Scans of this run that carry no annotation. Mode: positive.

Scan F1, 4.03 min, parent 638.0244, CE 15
{"peak_list": {"115.088": 49, "116.018": 40, "117.065": 42, "133.066": 77, "175.118": 56, "183.148": 44, "196.941": 44, "200.144": 52, "211.107": 83, "214.081": 100, "227.113": 45, "244.091": 41, "244.166": 39, "291.196": 39, "303.167": 57, "355.172": 41, "423.041": 78, "467.858": 53, "529.296": 66, "538.753": 43, "571.810": 41, "597.310": 75}}

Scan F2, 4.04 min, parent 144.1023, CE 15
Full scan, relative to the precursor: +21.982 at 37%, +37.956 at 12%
{"peak_list": {"121.020": 19, "131.050": 33, "144.099": 100}}

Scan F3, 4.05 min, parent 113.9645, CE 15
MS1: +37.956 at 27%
{"peak_list": {"114.066": 100}}

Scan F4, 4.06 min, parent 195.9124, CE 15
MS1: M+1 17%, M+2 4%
{"peak_list": {"113.038": 69, "125.060": 83, "142.080": 83, "149.031": 83, "150.031": 79, "152.178": 62, "158.111": 100, "171.062": 72, "190.039": 66}}

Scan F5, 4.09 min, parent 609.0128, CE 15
{"peak_list": {"135.091": 61, "157.206": 74, "193.986": 64, "262.101": 85, "299.943": 85, "311.790": 68, "318.680": 82, "325.067": 70, "335.072": 83, "351.942": 74, "372.196": 56, "400.136": 56, "404.365": 88, "415.122": 62, "426.317": 82, "429.354": 89, "468.895": 80, "485.393": 67, "503.786": 100, "572.446": 77, "584.344": 89, "584.755": 73}}

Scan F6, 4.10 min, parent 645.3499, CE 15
{"peak_list": {"164.035": 21, "175.121": 32, "178.057": 16, "181.107": 16, "205.263": 36, "270.048": 16, "292.025": 16, "331.732": 16, "332.216": 15, "336.670": 27, "344.207": 22, "404.073": 18, "422.992": 17, "441.092": 16, "561.245": 16, "579.336": 29, "625.883": 19, "630.678": 19, "630.864": 26, "635.662": 17, "639.832": 17, "645.349": 100}}

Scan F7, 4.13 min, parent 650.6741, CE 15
{"peak_list": {"114.950": 81, "152.080": 39, "193.024": 45, "209.046": 56, "248.122": 95, "267.108": 71, "268.072": 68, "281.090": 73, "281.111": 56, "341.112": 48, "415.167": 100, "428.034": 45, "430.279": 47, "431.102": 52, "447.085": 44, "447.215": 68, "462.140": 76, "463.151": 44, "466.229": 77, "470.899": 82, "566.053": 42, "641.674": 42}}

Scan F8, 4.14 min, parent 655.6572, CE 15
{"peak_list": {"135.099": 36, "211.110": 43, "227.062": 36, "243.032": 29, "250.122": 29, "283.075": 54, "297.984": 57, "326.181": 49, "339.023": 28, "381.029": 49, "388.882": 27, "395.008": 26, "422.071": 26, "453.094": 26, "462.269": 35, "467.155": 51, "468.070": 81, "468.079": 100, "469.076": 75, "469.173": 27, "519.800": 33, "582.954": 79}}

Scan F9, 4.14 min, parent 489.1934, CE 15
{"peak_list": {"136.992": 46, "143.072": 70, "145.099": 87, "181.055": 50, "190.133": 50, "206.098": 59, "243.031": 57, "255.054": 54, "298.147": 100, "307.945": 50, "310.067": 63, "312.159": 61, "313.117": 96, "315.169": 48, "354.074": 48, "360.795": 50, "375.135": 57, "393.776": 65, "413.124": 59, "415.473": 100, "429.999": 52, "473.150": 70}}

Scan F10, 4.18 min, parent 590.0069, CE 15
{"peak_list": {"113.087": 24, "114.091": 24, "115.088": 28, "133.062": 33, "147.055": 27, "159.113": 100, "169.093": 27, "181.117": 23, "229.116": 28, "244.086": 24, "259.140": 52, "319.177": 52, "326.188": 24, "331.064": 30, "356.186": 33, "447.894": 30, "453.970": 29, "485.854": 24, "486.307": 48, "529.040": 27, "543.323": 26, "556.816": 29}}

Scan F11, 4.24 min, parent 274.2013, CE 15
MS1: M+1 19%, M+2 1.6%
{"peak_list": {"121.063": 33, "123.044": 32, "129.073": 36, "132.906": 49, "133.914": 69, "135.015": 41, "144.102": 79, "145.065": 54, "147.910": 51, "150.996": 37, "151.921": 41, "151.926": 43, "179.022": 38, "191.040": 33, "199.073": 100, "199.898": 40, "206.090": 30, "220.885": 33, "234.013": 30, "235.064": 31, "271.868": 43, "274.201": 40}}

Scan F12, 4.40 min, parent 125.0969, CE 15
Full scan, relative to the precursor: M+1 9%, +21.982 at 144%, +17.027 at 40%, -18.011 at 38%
{"peak_list": {"125.107": 100}}

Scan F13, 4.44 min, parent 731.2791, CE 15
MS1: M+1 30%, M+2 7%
{"peak_list": {"191.070": 15, "209.089": 24, "223.979": 19, "227.095": 15, "252.011": 18, "281.107": 42, "283.081": 15, "297.100": 32, "305.107": 18, "325.095": 31, "333.133": 24, "385.116": 100, "385.801": 20, "385.927": 16, "455.540": 18, "555.246": 25, "556.245": 23, "556.325": 16, "607.675": 21, "615.468": 16, "701.522": 24, "731.275": 87}}

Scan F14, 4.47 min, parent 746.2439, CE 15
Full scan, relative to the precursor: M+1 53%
{"peak_list": {"230.091": 54, "304.821": 90, "343.093": 69, "349.189": 40, "372.177": 62, "382.079": 55, "385.060": 55, "401.805": 67, "401.952": 48, "427.506": 86, "443.144": 55, "467.202": 67, "498.738": 45, "552.219": 69, "571.743": 50, "639.005": 71, "658.048": 64, "660.033": 48, "686.383": 48, "697.935": 100, "698.452": 69, "703.240": 64}}

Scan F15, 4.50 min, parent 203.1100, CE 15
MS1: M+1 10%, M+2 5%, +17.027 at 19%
{"peak_list": {"105.070": 42, "107.047": 49, "111.993": 38, "113.074": 38, "113.964": 38, "114.868": 35, "114.959": 35, "116.056": 45, "116.981": 36, "124.940": 36, "125.097": 100, "128.975": 40, "131.083": 35, "143.816": 38, "151.804": 53, "155.953": 40, "163.113": 62, "175.211": 44, "185.113": 53, "187.044": 45, "191.085": 44, "195.232": 38}}

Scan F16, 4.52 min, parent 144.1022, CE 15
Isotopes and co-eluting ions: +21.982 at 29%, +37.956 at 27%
{"peak_list": {"100.073": 82, "115.054": 35, "127.055": 39, "144.104": 100}}

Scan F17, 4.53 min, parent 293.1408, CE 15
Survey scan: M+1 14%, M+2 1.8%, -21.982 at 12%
{"peak_list": {"119.944": 80, "131.050": 86, "146.058": 97, "148.964": 74, "149.095": 60, "149.906": 87, "150.089": 91, "151.062": 60, "155.011": 69, "171.045": 89, "182.053": 74, "195.096": 60, "205.953": 91, "209.027": 100, "212.111": 71, "218.025": 80, "219.983": 69, "221.156": 63, "231.139": 63, "244.076": 63, "247.117": 91, "248.983": 69}}

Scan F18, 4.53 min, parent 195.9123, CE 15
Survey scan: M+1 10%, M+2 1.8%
{"peak_list": {"106.040": 50, "110.036": 46, "110.953": 100, "113.968": 40, "114.935": 69, "124.109": 33, "125.147": 31, "125.987": 40, "128.064": 83, "133.031": 41, "136.933": 40, "140.003": 54, "152.064": 48, "156.095": 48, "160.043": 50, "166.074": 56, "170.054": 44, "178.055": 60, "178.128": 33, "181.062": 44, "182.072": 46}}

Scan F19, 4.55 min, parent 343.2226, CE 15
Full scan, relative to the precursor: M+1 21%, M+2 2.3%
{"peak_list": {"131.997": 14, "139.040": 16, "144.105": 28, "151.005": 13, "163.048": 16, "178.825": 13, "189.869": 16, "230.278": 13, "236.145": 22, "250.882": 18, "259.140": 19, "259.975": 13, "266.074": 17, "291.258": 12, "293.824": 12, "303.112": 19, "305.724": 14, "324.203": 13, "330.293": 13, "334.319": 12, "336.927": 22, "343.221": 100}}

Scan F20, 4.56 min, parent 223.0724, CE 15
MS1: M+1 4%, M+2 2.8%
{"peak_list": {"112.972": 38, "115.052": 100, "135.104": 81, "137.915": 41, "140.996": 57, "153.023": 54, "153.054": 41, "167.918": 41, "169.994": 38, "176.999": 46, "179.047": 38, "179.075": 84, "184.172": 54, "199.924": 97, "202.094": 76, "206.059": 51, "207.109": 68}}

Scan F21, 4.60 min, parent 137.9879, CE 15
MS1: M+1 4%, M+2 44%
{"peak_list": {"108.143": 71, "114.045": 100}}

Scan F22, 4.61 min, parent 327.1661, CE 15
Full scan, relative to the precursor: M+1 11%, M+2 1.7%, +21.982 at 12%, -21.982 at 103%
{"peak_list": {"107.085": 100, "117.072": 30, "121.106": 41, "133.101": 27, "135.120": 38, "164.952": 31, "171.080": 31, "171.091": 29, "183.045": 43, "183.116": 37, "185.094": 27, "185.137": 27, "191.867": 27, "196.103": 30, "198.094": 32, "205.124": 36, "209.874": 88, "227.888": 30, "228.883": 55, "231.079": 31, "247.134": 56, "248.892": 32}}

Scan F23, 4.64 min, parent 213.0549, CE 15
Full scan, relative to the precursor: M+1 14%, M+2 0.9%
{"peak_list": {"115.025": 39, "119.881": 32, "121.065": 21, "128.062": 88, "129.067": 100, "132.053": 24, "139.053": 44, "140.015": 22, "141.067": 67, "141.072": 36, "142.071": 40, "145.057": 46, "152.061": 24, "158.067": 57, "169.067": 32, "170.106": 33, "174.023": 44, "190.063": 28, "192.081": 57, "196.081": 25, "200.092": 25, "213.053": 52}}

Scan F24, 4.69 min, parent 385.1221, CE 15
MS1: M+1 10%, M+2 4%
{"peak_list": {"109.849": 75, "157.101": 48, "157.123": 62, "162.838": 57, "191.209": 48, "213.054": 58, "217.864": 68, "234.868": 51, "236.905": 49, "239.055": 62, "254.765": 48, "270.061": 49, "279.165": 49, "289.135": 69, "304.356": 100, "315.060": 78, "331.107": 49, "333.123": 49, "347.373": 63, "355.839": 74, "357.392": 48, "377.167": 54}}

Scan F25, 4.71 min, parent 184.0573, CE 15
{"peak_list": {"102.045": 43, "119.084": 51, "121.028": 100, "136.932": 56, "143.108": 41, "168.913": 51}}

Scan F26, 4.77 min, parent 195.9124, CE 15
{"peak_list": {"102.094": 47, "104.075": 23, "106.981": 34, "111.042": 43, "117.054": 40, "120.955": 46, "126.168": 100, "129.976": 25, "136.046": 29, "137.138": 29, "139.859": 43, "140.919": 41, "148.101": 42, "152.061": 31, "153.068": 28, "157.091": 26, "173.222": 37, "174.972": 29, "184.995": 29, "186.029": 31, "189.867": 29, "191.918": 75}}

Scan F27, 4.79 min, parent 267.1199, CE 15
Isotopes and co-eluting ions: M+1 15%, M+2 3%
{"peak_list": {"105.072": 86, "120.955": 47, "125.061": 56, "130.909": 50, "132.903": 55, "133.983": 72, "146.097": 100, "150.915": 64, "151.024": 83, "153.057": 75, "159.041": 61, "166.934": 50, "167.066": 89, "167.871": 64, "173.873": 67, "180.102": 53, "195.055": 53, "205.029": 46, "207.087": 55, "210.879": 58, "213.142": 47, "222.119": 58}}

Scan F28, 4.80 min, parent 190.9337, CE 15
{"peak_list": {"107.051": 44, "109.112": 56, "123.080": 47, "141.073": 100, "144.057": 44, "149.095": 56, "155.082": 59, "176.900": 62}}

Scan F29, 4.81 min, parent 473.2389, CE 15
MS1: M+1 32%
{"peak_list": {"123.055": 51, "133.064": 23, "138.091": 38, "144.073": 23, "169.062": 53, "180.102": 100, "187.151": 23, "192.071": 38, "225.097": 41, "244.922": 26, "259.129": 34, "282.069": 28, "299.088": 23, "305.192": 53, "324.343": 35, "342.915": 41, "349.849": 23, "351.219": 26, "378.294": 31, "411.239": 48, "430.216": 34, "458.096": 36}}

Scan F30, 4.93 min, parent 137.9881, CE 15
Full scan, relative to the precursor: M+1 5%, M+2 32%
{"peak_list": {"137.098": 100}}

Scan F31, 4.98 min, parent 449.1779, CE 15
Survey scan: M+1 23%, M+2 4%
{"peak_list": {"154.008": 5, "187.074": 5, "196.112": 5, "203.084": 5, "215.035": 4, "217.126": 3, "218.014": 7, "227.081": 4, "229.856": 3, "230.800": 4, "237.015": 5, "248.039": 3, "256.964": 5, "280.250": 6, "284.124": 5, "286.112": 4, "329.161": 4, "367.037": 3, "393.309": 6, "416.186": 5, "417.204": 5, "449.179": 100}}

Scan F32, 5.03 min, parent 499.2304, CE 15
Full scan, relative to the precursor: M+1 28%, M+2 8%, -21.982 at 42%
{"peak_list": {"203.071": 1, "233.072": 1, "237.062": 1, "242.048": 1, "292.967": 1, "309.110": 1, "338.132": 1, "356.041": 1, "361.169": 1, "361.301": 1, "369.656": 1, "389.995": 1, "392.413": 1, "393.012": 1, "418.055": 1, "422.341": 1, "434.253": 1, "456.782": 1, "459.141": 1, "466.202": 1, "472.529": 1, "499.230": 100}}

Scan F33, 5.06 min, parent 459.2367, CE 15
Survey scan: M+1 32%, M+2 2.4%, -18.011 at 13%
{"peak_list": {"107.085": 72, "121.065": 33, "122.038": 44, "131.087": 32, "171.083": 33, "171.116": 45, "181.109": 29, "188.093": 43, "201.074": 29, "213.974": 41, "217.124": 100, "265.099": 68, "266.089": 37, "267.030": 35, "269.189": 35, "283.075": 27, "284.090": 27, "286.879": 34, "295.169": 45, "318.110": 62, "325.148": 34, "401.131": 32}}

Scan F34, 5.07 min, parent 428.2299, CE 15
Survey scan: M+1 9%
{"peak_list": {"133.034": 71, "135.079": 46, "135.118": 67, "144.961": 59, "151.106": 47, "154.976": 78, "216.842": 45, "217.841": 43, "225.000": 45, "240.100": 69, "250.122": 55, "251.144": 49, "251.166": 100, "253.079": 63, "253.093": 61, "255.159": 78, "272.987": 49, "296.279": 49, "326.128": 59, "351.267": 94, "409.217": 67, "428.231": 64}}

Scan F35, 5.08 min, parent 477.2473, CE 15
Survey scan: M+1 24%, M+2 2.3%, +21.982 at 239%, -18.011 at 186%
{"peak_list": {"105.073": 34, "135.047": 27, "141.072": 25, "153.016": 66, "169.103": 33, "171.049": 37, "177.054": 100, "179.053": 31, "184.121": 47, "185.136": 34, "195.113": 41, "199.107": 32, "201.127": 28, "210.118": 26, "223.145": 50, "225.164": 41, "227.177": 26, "279.177": 36, "303.084": 36, "305.106": 30, "307.995": 24, "405.218": 36}}

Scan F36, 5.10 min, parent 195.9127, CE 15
{"peak_list": {"110.034": 43, "110.891": 39, "112.113": 100, "114.047": 45, "116.979": 43, "118.086": 64, "122.070": 43, "130.902": 45, "135.152": 52, "137.846": 75, "138.036": 43, "139.039": 41, "141.078": 43, "156.044": 39, "157.000": 93, "169.100": 50, "171.100": 59, "173.020": 64, "176.061": 50, "182.077": 57, "183.042": 45, "191.977": 43}}

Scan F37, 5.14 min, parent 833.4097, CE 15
{"peak_list": {"112.051": 43, "303.048": 50, "310.165": 46, "317.199": 65, "354.976": 85, "357.938": 41, "387.006": 48, "516.758": 41, "517.701": 74, "537.002": 41, "558.066": 48, "558.934": 48, "604.586": 48, "638.326": 57, "662.069": 46, "680.823": 100, "696.632": 78, "733.250": 74, "739.592": 41, "747.706": 91, "783.171": 70, "825.250": 70}}

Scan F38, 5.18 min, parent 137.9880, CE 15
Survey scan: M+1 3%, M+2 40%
{"peak_list": {"137.040": 100}}

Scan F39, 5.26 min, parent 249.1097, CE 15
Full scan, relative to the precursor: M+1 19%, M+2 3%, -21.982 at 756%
{"peak_list": {"130.079": 9, "132.904": 67, "133.907": 15, "134.082": 9, "135.178": 12, "147.910": 11, "149.906": 100, "150.905": 9, "150.912": 16, "151.898": 9, "160.995": 10, "167.913": 9, "167.920": 24, "169.104": 8, "177.971": 11, "179.084": 11, "191.085": 9, "195.048": 14, "201.032": 19, "235.038": 9, "238.981": 10, "249.106": 8}}

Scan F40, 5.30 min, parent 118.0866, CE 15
{"peak_list": {"105.191": 82, "115.055": 100}}

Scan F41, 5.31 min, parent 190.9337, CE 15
{"peak_list": {"107.046": 61, "127.004": 61, "134.945": 77, "140.958": 100, "166.091": 61, "174.969": 48}}

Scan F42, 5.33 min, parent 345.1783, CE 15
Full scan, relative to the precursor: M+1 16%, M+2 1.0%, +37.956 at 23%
{"peak_list": {"110.952": 50, "135.139": 100, "138.056": 62, "144.102": 50, "161.097": 50, "169.011": 71, "175.044": 50, "183.948": 60, "198.103": 57, "198.966": 57, "211.072": 52, "212.072": 81, "220.884": 48, "231.800": 62, "251.066": 71, "251.897": 79, "266.835": 60, "269.850": 62, "273.166": 60, "282.031": 55, "289.813": 88, "327.166": 93}}

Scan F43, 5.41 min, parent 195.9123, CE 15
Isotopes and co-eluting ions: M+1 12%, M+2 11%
{"peak_list": {"102.050": 69, "103.052": 71, "138.967": 100, "154.063": 43, "159.959": 66}}

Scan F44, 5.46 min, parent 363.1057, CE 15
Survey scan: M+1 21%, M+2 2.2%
{"peak_list": {"124.082": 57, "126.985": 71, "146.060": 42, "147.997": 40, "148.993": 92, "160.936": 68, "183.069": 43, "186.094": 40, "188.021": 82, "203.012": 46, "209.008": 54, "220.785": 100, "234.184": 38, "257.875": 65, "277.074": 57, "278.080": 49, "279.033": 35, "279.072": 40, "280.072": 43, "281.068": 42, "305.155": 38, "318.056": 42}}

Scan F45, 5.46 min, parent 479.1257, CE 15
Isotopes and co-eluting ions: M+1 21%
{"peak_list": {"119.017": 7, "123.044": 7, "130.075": 9, "131.048": 6, "136.061": 7, "153.022": 37, "171.035": 8, "252.123": 10, "258.154": 7, "259.097": 11, "266.107": 7, "277.066": 6, "277.697": 7, "285.112": 7, "303.091": 100, "303.158": 12, "304.097": 9, "304.116": 7, "318.055": 12, "399.127": 8, "399.286": 12, "479.132": 22}}

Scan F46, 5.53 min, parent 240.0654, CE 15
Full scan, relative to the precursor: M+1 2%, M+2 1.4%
{"peak_list": {"109.100": 56, "115.056": 33, "119.084": 74, "119.972": 35, "128.061": 33, "131.080": 37, "136.905": 35, "138.962": 35, "147.076": 35, "151.054": 47, "153.066": 95, "160.995": 51, "166.074": 100, "167.042": 65, "170.061": 77, "174.005": 65, "180.110": 40, "188.861": 37, "220.082": 35, "224.166": 56, "225.106": 42}}

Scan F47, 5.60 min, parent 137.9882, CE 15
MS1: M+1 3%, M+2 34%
{"peak_list": {"126.371": 100}}

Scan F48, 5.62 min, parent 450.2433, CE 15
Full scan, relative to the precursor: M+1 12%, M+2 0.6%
{"peak_list": {"165.070": 13, "201.089": 11, "223.797": 10, "226.092": 13, "234.975": 15, "244.224": 10, "253.106": 8, "258.300": 13, "273.159": 16, "279.026": 9, "284.909": 9, "334.144": 11, "378.102": 16, "392.449": 13, "401.210": 11, "403.422": 9, "408.947": 9, "422.008": 11, "435.760": 10, "436.963": 9, "448.299": 12, "450.245": 100}}

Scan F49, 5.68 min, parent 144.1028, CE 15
{"peak_list": {"117.913": 17, "144.104": 100}}

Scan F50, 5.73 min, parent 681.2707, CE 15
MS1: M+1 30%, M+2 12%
{"peak_list": {"113.859": 60, "131.072": 15, "197.995": 23, "241.190": 15, "246.123": 17, "304.248": 16, "311.255": 18, "321.150": 17, "361.072": 100, "361.081": 16, "389.162": 17, "417.316": 20, "419.086": 15, "441.258": 19, "449.125": 20, "471.675": 39, "504.047": 14, "528.193": 14, "552.823": 43, "575.691": 21, "585.135": 21, "663.024": 62}}

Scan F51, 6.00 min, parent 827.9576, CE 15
{"peak_list": {"110.074": 100, "195.018": 60, "217.081": 56, "227.121": 67, "301.165": 71, "323.147": 56, "332.090": 56, "417.132": 45, "427.232": 51, "447.052": 53, "514.474": 62, "527.192": 51, "570.724": 75, "585.260": 47, "598.434": 53, "641.167": 55, "654.151": 58, "661.930": 47, "666.350": 55, "682.638": 78, "696.312": 47, "805.981": 47}}

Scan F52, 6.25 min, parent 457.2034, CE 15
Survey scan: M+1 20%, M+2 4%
{"peak_list": {"115.055": 5, "173.065": 4, "175.112": 4, "201.054": 23, "265.047": 5, "281.172": 100, "282.177": 14, "283.099": 4, "337.188": 4, "341.146": 5, "457.207": 12}}

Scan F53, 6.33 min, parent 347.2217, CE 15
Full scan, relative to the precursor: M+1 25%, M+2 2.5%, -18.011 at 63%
{"peak_list": {"105.071": 42, "107.085": 45, "123.044": 100, "131.086": 43, "142.076": 51, "145.104": 42, "149.132": 58, "152.903": 38, "157.099": 40, "165.057": 38, "185.097": 59, "187.110": 41, "200.811": 40, "225.165": 87, "229.128": 72, "233.115": 44, "251.181": 52, "258.103": 53, "264.183": 43, "271.208": 47, "277.196": 41, "278.169": 60}}

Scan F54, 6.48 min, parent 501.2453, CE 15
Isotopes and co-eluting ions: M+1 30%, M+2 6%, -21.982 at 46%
{"peak_list": {"145.099": 47, "159.114": 35, "175.085": 48, "191.110": 51, "199.016": 33, "199.021": 92, "199.026": 40, "199.150": 36, "217.033": 41, "229.158": 64, "283.116": 33, "287.200": 35, "324.157": 39, "324.163": 38, "326.169": 100, "327.130": 37, "327.191": 90, "329.210": 48, "355.122": 35, "405.159": 46, "462.923": 37, "501.238": 45}}

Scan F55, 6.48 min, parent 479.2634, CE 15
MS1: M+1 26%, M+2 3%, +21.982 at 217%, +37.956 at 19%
{"peak_list": {"105.074": 21, "128.132": 15, "141.015": 17, "153.069": 15, "180.106": 17, "182.153": 25, "201.163": 19, "202.076": 15, "285.138": 39, "285.149": 15, "302.176": 56, "303.151": 15, "303.178": 85, "304.190": 100, "305.178": 30, "305.197": 22, "306.172": 17, "307.189": 31, "307.217": 20, "321.837": 18, "424.184": 19, "443.975": 15}}

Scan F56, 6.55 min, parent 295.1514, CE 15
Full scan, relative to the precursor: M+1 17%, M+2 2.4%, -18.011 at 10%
{"peak_list": {"105.072": 92, "112.923": 60, "112.970": 57, "120.088": 46, "123.083": 82, "128.064": 83, "133.067": 49, "135.117": 44, "141.071": 42, "147.085": 99, "156.929": 44, "161.098": 54, "167.088": 100, "179.069": 53, "183.119": 51, "185.924": 53, "195.115": 43, "213.167": 46, "219.084": 57, "222.137": 83, "239.082": 39, "241.075": 46}}

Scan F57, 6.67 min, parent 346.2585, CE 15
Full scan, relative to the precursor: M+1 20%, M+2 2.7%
{"peak_list": {"109.104": 38, "119.086": 56, "121.063": 33, "133.065": 62, "159.083": 63, "159.119": 36, "162.012": 32, "165.025": 34, "172.076": 46, "172.130": 33, "175.056": 41, "187.145": 34, "187.918": 38, "200.032": 38, "200.086": 45, "212.152": 34, "215.184": 34, "223.100": 58, "231.135": 41, "233.085": 33, "305.144": 76, "346.258": 100}}

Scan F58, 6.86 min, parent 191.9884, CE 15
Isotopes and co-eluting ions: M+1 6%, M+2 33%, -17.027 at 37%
{"peak_list": {"100.033": 21, "107.084": 38, "111.002": 97, "112.998": 75, "114.002": 20, "115.056": 15, "126.056": 24, "131.060": 20, "134.020": 16, "135.040": 29, "137.063": 20, "137.967": 21, "146.104": 22, "150.049": 21, "152.063": 100, "155.105": 16, "165.073": 37, "166.068": 19, "175.076": 18, "177.048": 38, "178.044": 43}}

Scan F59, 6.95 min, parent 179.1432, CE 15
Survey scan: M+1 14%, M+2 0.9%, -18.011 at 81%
{"peak_list": {"100.957": 39, "115.053": 43, "120.079": 18, "120.084": 74, "121.032": 27, "124.085": 29, "135.047": 100, "135.082": 86, "136.045": 37, "136.071": 43, "136.827": 59, "139.039": 29, "140.124": 45, "152.046": 35, "152.063": 31, "153.057": 76, "153.997": 39, "163.071": 45}}

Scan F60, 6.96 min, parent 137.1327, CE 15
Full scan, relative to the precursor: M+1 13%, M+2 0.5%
{"peak_list": {"109.068": 100, "115.054": 32}}

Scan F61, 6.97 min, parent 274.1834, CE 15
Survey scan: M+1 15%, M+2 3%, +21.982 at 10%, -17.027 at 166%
{"peak_list": {"117.070": 100, "119.085": 49, "134.072": 53, "134.993": 43, "140.952": 53, "140.965": 40, "142.984": 57, "147.106": 51, "149.908": 40, "153.054": 45, "154.079": 40, "159.115": 68, "160.088": 45, "162.054": 46, "165.070": 66, "180.079": 42, "199.145": 40, "230.941": 74, "232.088": 49, "250.184": 53, "259.073": 47, "261.113": 77}}

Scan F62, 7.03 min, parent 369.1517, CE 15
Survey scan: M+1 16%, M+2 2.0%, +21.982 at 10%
{"peak_list": {"105.083": 54, "116.063": 47, "119.112": 97, "120.080": 47, "136.047": 53, "137.133": 63, "147.116": 53, "151.109": 75, "151.115": 100, "154.057": 53, "157.105": 51, "159.117": 81, "163.077": 47, "172.122": 73, "173.132": 65, "195.134": 53, "199.147": 80, "206.946": 65, "209.047": 51, "210.121": 79, "250.046": 57, "340.124": 63}}

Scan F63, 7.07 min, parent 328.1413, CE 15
{"peak_list": {"141.072": 26, "165.058": 21, "185.063": 21, "206.101": 19, "206.855": 23, "208.099": 100, "209.101": 19, "209.870": 34, "222.109": 21, "227.885": 19, "229.108": 27, "235.128": 24, "236.113": 21, "238.108": 83, "239.116": 20, "245.116": 32, "251.714": 26, "259.116": 88, "268.115": 29, "268.122": 23, "269.175": 30, "275.130": 21}}

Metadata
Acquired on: Waters SYNAPT G2-S
